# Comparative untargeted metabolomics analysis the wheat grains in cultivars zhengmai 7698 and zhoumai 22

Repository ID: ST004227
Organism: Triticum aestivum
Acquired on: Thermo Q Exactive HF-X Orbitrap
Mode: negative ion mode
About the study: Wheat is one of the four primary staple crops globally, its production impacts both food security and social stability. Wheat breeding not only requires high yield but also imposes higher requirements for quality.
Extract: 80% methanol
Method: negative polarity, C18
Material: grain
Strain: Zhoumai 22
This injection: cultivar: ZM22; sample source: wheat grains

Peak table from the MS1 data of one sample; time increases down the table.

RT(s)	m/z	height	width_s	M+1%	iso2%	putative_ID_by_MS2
69	387.941	3.1e7	5	-	-
69	388.937	2.9e7	5	29	13
69	500.920	1.6e7	4	-	-
69	502.918	1.1e7	4	37	22
69	244.964	1.1e7	5	26	51
69	501.921	1.0e7	4	-	-
69	307.907	2.1e7	5	-	-
70	288.937	3.4e7	5	15	14
70	402.917	2.0e7	4	30	27
71	128.958	1.5e7	2	-	-
71	304.909	1.4e7	2	19	-
71	190.928	1.1e7	3	-	-
72	242.940	2.9e7	3	12	20
72	440.882	2.0e7	2	-	-
72	394.889	1.0e7	2	17	27
72	410.863	3.8e7	2	18	34
72	326.901	3.0e7	2	15	27
73	112.984	1.3e7	3	-	-
73	296.882	7.6e7	3	5	21
73	380.844	7.5e7	3	6	31
73	464.805	5.2e7	3	8	37
73	548.767	4.8e7	3	8	45
73	632.728	3.7e7	3	10	55
73	716.690	3.2e7	2	18	62
73	800.652	2.8e7	2	22	69
73	884.613	2.0e7	2	30	81
73	212.921	1.7e7	3	4	15
73	364.870	1.5e7	3	6	20
73	616.754	1.2e7	3	-	-
73	532.793	1.2e7	3	-	-
73	448.831	1.2e7	3	-	-
73	968.574	1.1e7	2	-	-
73	784.678	1.0e7	2	17	61
73	970.572	1.0e7	2	20	37
73	280.908	1.0e7	3	-	-
73	700.716	1.0e7	2	12	58
74	128.959	1.5e8	4	2	8
75	471.076	2.1e7	2	15	7
75	370.815	1.6e7	2	-	-
75	538.738	1.3e7	2	-	-
75	454.777	1.1e7	2	-	-
75	372.813	1.0e7	2	-	-
75	622.700	1.0e7	2	-	-
75	118.930	9.9e6	2	-	-
75	387.115	3.4e7	3	15	-
75	286.854	1.6e7	2	-	-
75	215.007	1.5e7	2	-	-
75	342.113	1.1e7	3	32	-
76	173.104	4.4e7	5	6	-	C6H13N4O2-
76	110.898	4.6e7	2	-	-
76	154.061	3.3e7	3	7	-	C6H8N3O2-
76	204.978	2.5e7	3	6	40
77	131.045	3.0e8	4	5	1
77	108.901	4.9e7	3	-	-
77	113.035	3.1e7	4	4	-
77	332.697	2.4e7	3	-	-
77	334.694	2.0e7	3	-	-
77	114.019	1.9e7	4	4	-
77	258.764	1.2e7	3	-	-
77	330.700	1.2e7	3	-	-
77	160.841	1.0e8	2	2	92
77	164.835	3.0e7	2	3	10
77	451.018	2.7e7	4	15	73
77	526.948	1.0e7	3	16	39
78	145.061	4.2e7	4	5	-
78	170.901	2.8e7	4	-	-
78	172.899	1.1e7	4	-	-
78	132.029	1.7e8	4	5	1
78	333.059	3.1e7	8	11	3
79	197.807	8.7e7	3	3	50
79	195.810	6.7e7	3	3	-
79	305.065	2.6e7	4	14	33
79	128.034	2.6e7	1	9	-
79	275.054	2.2e7	4	8	30
79	253.056	1.1e7	4	10	-
79	241.093	1.0e7	4	28	-
79	195.050	5.9e8	3	7	1
79	242.080	3.2e8	3	8	1	C7H17NO6P-
79	146.045	2.8e8	2	5	-
79	217.048	1.9e8	3	7	34
79	215.032	1.2e8	4	6	33
79	245.043	9.6e7	4	8	3
79	292.072	7.8e7	2	8	33
79	354.073	4.4e7	2	8	-
79	214.048	3.8e7	4	6	-	C5H13NO6P-
79	152.995	3.1e7	3	-	-
79	168.042	2.4e7	3	-	-
79	421.076	1.1e7	4	-	-
80	165.040	7.1e8	2	6	1
80	209.030	1.5e8	3	6	2	Mucic acid, C6H10O8 [M-H]-
80	239.077	1.2e8	3	9	2
80	168.033	8.0e7	2	4	5
80	187.037	4.5e7	2	6	33
80	181.071	4.5e7	4	8	-
80	237.061	2.3e7	3	12	-
80	152.047	2.1e7	2	-	-
80	135.029	1.6e7	1	-	-
80	302.101	1.3e7	4	9	-
80	193.035	1.2e7	4	-	-
80	583.128	1.0e7	3	21	-
